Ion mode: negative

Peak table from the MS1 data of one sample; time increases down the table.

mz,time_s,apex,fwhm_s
872.420,925,1.5e1,4
215.852,925,8.7e0,4
201.857,925,3.1e1,5
260.798,925,9.4e0,4
114.937,926,5.0e1,54
160.921,926,1.3e1,8
486.289,926,1.1e1,4
174.868,927,3.8e1,10
201.861,927,3.6e1,7
437.346,927,1.9e1,3
807.497,927,2.7e1,3
272.793,927,2.1e1,4
1119.858,928,2.7e1,5
815.504,929,2.9e1,6
714.194,929,1.5e1,4
926.254,929,1.5e1,3
480.384,930,3.4e1,5
687.490,930,2.2e1,6
102.938,931,2.4e1,5
789.223,931,2.1e1,6
744.488,931,1.8e1,4
176.862,931,1.7e1,10
293.185,932,2.5e1,4
169.882,932,1.8e1,5
1106.865,933,3.7e1,5
759.481,933,3.4e1,6
743.487,933,3.3e1,7
183.859,933,2.1e1,6
741.489,933,2.2e1,4
670.493,933,1.7e1,7
189.857,933,1.6e1,3
713.521,934,2.5e1,4
569.407,934,2.3e1,4
599.452,934,2.3e1,6
1121.896,934,2.0e1,4
145.926,935,1.5e1,8
126.933,935,9.1e0,2
485.288,935,4.2e1,13
821.520,935,1.6e1,5
383.715,935,1.3e1,4
707.470,936,5.7e1,18
118.932,936,3.3e1,18
325.190,936,2.7e1,12
217.861,936,2.5e1,6
452.346,936,1.9e1,8
1001.264,936,1.6e1,7
952.800,936,1.5e1,4
102.933,936,1.5e1,4
109.942,936,1.3e1,7
480.379,936,5.3e1,4
805.620,936,3.5e1,4
725.498,936,1.1e1,4
125.931,937,4.4e1,4
184.865,937,3.4e1,14
1133.846,937,3.2e1,5
437.344,937,2.5e1,7
376.721,937,1.9e1,6
796.535,938,2.7e1,7
395.268,938,4.2e1,11
141.928,939,1.2e1,5
465.340,940,5.4e1,10
796.518,940,2.3e1,4
713.495,940,2.7e1,3
189.853,940,1.1e1,5
485.290,941,4.2e1,5
669.500,941,3.3e1,3
293.186,941,2.7e1,7
374.721,941,2.6e1,8
176.863,941,1.5e1,3
466.351,942,2.0e1,9
741.472,942,1.9e1,3
980.791,942,2.1e1,5
617.378,942,1.8e1,6
1105.869,943,5.6e1,19
805.628,943,3.3e1,9
308.747,943,8.1e0,4
113.930,943,5.4e1,20
183.863,943,2.2e1,4
713.197,944,2.8e1,6
1133.844,944,2.6e1,5
806.642,944,2.3e1,6
1148.834,944,1.1e1,4
465.336,945,4.9e1,4
274.792,945,3.5e1,5
669.507,945,3.0e1,5
1119.847,945,4.9e1,6
705.461,945,3.5e1,2
708.469,945,2.8e1,4
926.219,945,2.0e1,5
437.347,946,2.5e1,4
628.452,946,4.4e1,3
683.512,947,5.6e1,12
184.869,947,3.4e1,7
102.932,947,1.6e1,3
925.235,947,4.2e1,4
714.186,947,1.7e1,4
715.183,947,1.6e1,4
1119.870,948,5.1e1,8
283.779,948,2.3e1,4
805.643,949,3.1e1,6
102.936,949,2.3e1,5
357.160,949,6.7e1,5
185.868,949,1.6e1,6
888.700,949,9.1e0,5
125.933,950,5.0e1,39
118.932,950,3.4e1,5
641.424,950,2.1e1,6
1106.874,950,5.9e1,3
613.404,950,4.1e1,6
114.940,950,3.7e1,9
1133.862,950,3.3e1,4
807.482,950,2.6e1,6
670.511,950,2.6e1,6
467.330,950,2.2e1,4
833.514,951,6.1e1,5
573.439,951,1.6e1,5
1001.291,951,1.4e1,5
255.239,951,2.3e1,4
358.163,951,1.0e1,4
1120.861,952,4.7e1,7
395.269,952,4.5e1,7
118.928,952,2.5e1,4
551.109,952,1.5e1,5
705.452,952,3.7e1,9
1107.875,952,3.1e1,8
132.930,952,1.1e1,5
683.502,953,6.7e1,16
283.783,953,2.2e1,4
965.813,953,3.0e1,6
925.240,953,2.7e1,6
293.187,953,2.6e1,5
709.475,953,2.1e1,5
641.435,953,1.8e1,5
1106.859,954,6.1e1,3
683.515,954,5.3e1,5
713.187,954,2.6e1,3
764.573,954,2.0e1,5
222.847,954,1.4e1,4
144.927,954,6.3e1,22
438.350,954,1.3e1,8
913.588,955,3.4e1,15
325.191,955,2.6e1,3
183.861,955,2.0e1,14
805.612,955,3.8e1,3
708.481,955,2.7e1,6
274.798,955,2.4e1,5
1148.863,955,1.6e1,4
184.867,956,4.3e1,14
1133.866,956,3.2e1,5
1107.859,956,2.8e1,4
1001.264,956,1.5e1,7
1119.879,956,5.1e1,3
965.791,956,3.6e1,8
961.594,956,2.9e1,8
806.631,956,2.8e1,5
145.928,956,1.4e1,8
141.929,956,9.1e0,5
101.935,957,6.3e1,29
711.497,957,3.1e1,4
807.467,957,2.9e1,7
914.605,957,2.0e1,5
214.865,957,1.7e1,3
102.936,958,2.7e1,10
437.346,958,4.2e1,8
468.336,958,2.0e1,7
1032.535,958,2.0e1,7
667.505,958,1.9e1,4
185.866,958,1.9e1,7
871.662,958,1.7e1,6
785.429,958,1.3e1,5
467.319,959,6.4e1,3
627.436,959,3.5e1,14
479.372,959,3.4e1,5
701.520,959,2.5e1,4
901.701,959,2.4e1,5
980.797,959,2.3e1,4
499.362,959,2.0e1,4
617.389,959,1.9e1,13
952.780,959,1.5e1,2
808.480,959,1.0e1,4
1107.877,960,3.4e1,4
1108.905,960,1.2e1,5
707.471,960,5.0e1,3
705.466,960,3.4e1,11
789.534,960,2.4e1,3
835.520,960,1.8e1,4
697.498,961,4.8e1,13
381.283,961,1.8e1,2
118.932,962,3.0e1,14
1135.851,962,2.4e1,4
198.868,962,2.4e1,14
668.537,962,1.8e1,5
132.926,962,1.1e1,5
113.929,963,5.8e1,79
174.873,963,1.8e1,5
837.488,963,1.1e1,4
801.533,963,8.3e0,4
1104.850,963,1.3e1,6
521.328,964,5.3e1,4
1121.869,964,3.5e1,5
